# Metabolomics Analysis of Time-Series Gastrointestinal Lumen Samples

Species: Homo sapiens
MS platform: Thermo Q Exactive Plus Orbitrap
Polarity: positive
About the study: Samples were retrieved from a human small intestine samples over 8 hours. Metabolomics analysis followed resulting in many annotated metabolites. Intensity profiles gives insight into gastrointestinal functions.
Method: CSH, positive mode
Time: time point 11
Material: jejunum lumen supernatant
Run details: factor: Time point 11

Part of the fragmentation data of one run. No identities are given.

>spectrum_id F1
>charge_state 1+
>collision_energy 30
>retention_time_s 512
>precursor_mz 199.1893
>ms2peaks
(199.189,100%)
(100.076,1%)
(83.086,1%)
(74.097,1%)
END

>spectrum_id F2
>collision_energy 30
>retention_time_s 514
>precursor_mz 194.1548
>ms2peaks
(194.155,100%)
(135.045,4%)
(98.060,1%)
END

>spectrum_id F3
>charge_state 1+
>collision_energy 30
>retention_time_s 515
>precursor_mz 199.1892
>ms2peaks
(199.189,100%)
(74.097,1%)
END

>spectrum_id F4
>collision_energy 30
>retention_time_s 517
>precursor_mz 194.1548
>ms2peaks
(194.155,100%)
(135.044,3%)
(98.060,1%)
END

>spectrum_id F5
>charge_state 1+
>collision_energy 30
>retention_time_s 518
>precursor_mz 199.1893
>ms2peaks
(199.189,100%)
(83.086,1%)
(74.097,1%)
END

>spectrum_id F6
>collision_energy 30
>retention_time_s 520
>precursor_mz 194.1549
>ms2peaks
(194.155,100%)
(135.045,3%)
(98.060,1%)
END

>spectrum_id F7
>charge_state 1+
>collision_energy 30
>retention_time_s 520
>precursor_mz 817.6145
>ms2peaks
(817.613,100%)
(625.099,1%)
(303.191,1%)
(90.977,1%)
END

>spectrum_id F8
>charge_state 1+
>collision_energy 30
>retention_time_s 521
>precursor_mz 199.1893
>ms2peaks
(199.189,100%)
(74.097,1%)
END

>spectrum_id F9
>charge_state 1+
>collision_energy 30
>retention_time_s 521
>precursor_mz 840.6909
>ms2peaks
(775.637,19%)
(456.163,19%)
(197.082,100%)
(123.117,17%)
(79.938,16%)
(70.917,20%)
END

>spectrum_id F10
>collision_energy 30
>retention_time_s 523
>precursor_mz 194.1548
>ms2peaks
(194.155,100%)
(135.044,3%)
(98.060,1%)
END

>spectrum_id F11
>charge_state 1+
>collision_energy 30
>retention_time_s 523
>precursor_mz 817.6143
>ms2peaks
(817.614,100%)
(90.849,1%)
(90.842,3%)
END

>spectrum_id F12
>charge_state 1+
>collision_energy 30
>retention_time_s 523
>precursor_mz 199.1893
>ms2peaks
(199.189,100%)
(100.076,1%)
(84.089,1%)
(74.097,1%)
END

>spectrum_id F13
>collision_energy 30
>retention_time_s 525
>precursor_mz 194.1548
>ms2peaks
(194.155,100%)
(135.045,3%)
(98.060,1%)
END

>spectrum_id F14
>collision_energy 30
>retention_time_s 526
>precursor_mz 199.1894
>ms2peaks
(199.189,100%)
(74.097,1%)
END

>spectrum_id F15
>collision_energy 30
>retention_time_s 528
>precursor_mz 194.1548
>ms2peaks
(194.155,100%)
(135.045,3%)
(98.060,1%)
END

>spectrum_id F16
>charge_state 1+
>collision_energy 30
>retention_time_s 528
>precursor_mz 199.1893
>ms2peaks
(199.190,100%)
(100.076,1%)
(74.097,1%)
END

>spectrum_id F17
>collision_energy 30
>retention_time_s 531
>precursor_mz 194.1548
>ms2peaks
(194.155,100%)
(135.044,3%)
(98.060,1%)
END

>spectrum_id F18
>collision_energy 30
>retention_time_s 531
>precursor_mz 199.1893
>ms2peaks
(199.189,100%)
(83.086,1%)
(74.097,1%)
END

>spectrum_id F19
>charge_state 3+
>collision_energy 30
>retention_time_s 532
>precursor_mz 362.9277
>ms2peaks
(304.172,5%)
(226.952,54%)
(158.965,76%)
(90.977,100%)
END

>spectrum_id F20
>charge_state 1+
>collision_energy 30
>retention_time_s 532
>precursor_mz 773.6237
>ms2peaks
(773.624,100%)
(511.238,2%)
(444.146,1%)
(204.882,1%)
(85.960,2%)
(85.954,3%)
END

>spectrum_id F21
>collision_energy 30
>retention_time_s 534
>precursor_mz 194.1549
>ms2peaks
(194.155,100%)
(135.045,3%)
(98.060,1%)
END

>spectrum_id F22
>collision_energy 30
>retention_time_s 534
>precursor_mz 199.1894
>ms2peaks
(199.189,100%)
(100.076,1%)
(83.086,1%)
(74.097,1%)
END

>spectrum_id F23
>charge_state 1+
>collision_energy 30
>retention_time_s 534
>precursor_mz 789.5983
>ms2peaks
(677.516,100%)
(584.764,96%)
(348.641,87%)
(132.185,79%)
(92.530,99%)
END

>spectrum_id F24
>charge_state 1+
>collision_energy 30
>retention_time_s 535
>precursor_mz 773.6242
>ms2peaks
(773.624,100%)
(519.741,3%)
(225.816,3%)
(198.078,9%)
(79.976,2%)
END

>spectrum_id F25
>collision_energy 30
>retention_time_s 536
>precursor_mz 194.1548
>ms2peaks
(194.155,100%)
(135.045,3%)
(98.060,1%)
END

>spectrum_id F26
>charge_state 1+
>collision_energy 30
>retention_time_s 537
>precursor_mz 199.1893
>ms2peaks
(199.190,100%)
(111.118,1%)
(74.097,1%)
END

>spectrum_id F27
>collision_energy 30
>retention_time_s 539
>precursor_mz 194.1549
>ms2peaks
(194.155,100%)
(135.045,3%)
(98.060,1%)
END

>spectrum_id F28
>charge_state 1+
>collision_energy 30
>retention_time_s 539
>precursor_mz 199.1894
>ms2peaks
(199.189,100%)
(74.097,1%)
END

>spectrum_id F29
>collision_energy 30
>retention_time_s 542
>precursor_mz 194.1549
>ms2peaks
(194.155,100%)
(135.045,3%)
(98.060,1%)
END

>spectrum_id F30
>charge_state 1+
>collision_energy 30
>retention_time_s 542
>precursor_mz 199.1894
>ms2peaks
(199.189,100%)
(74.097,1%)
END
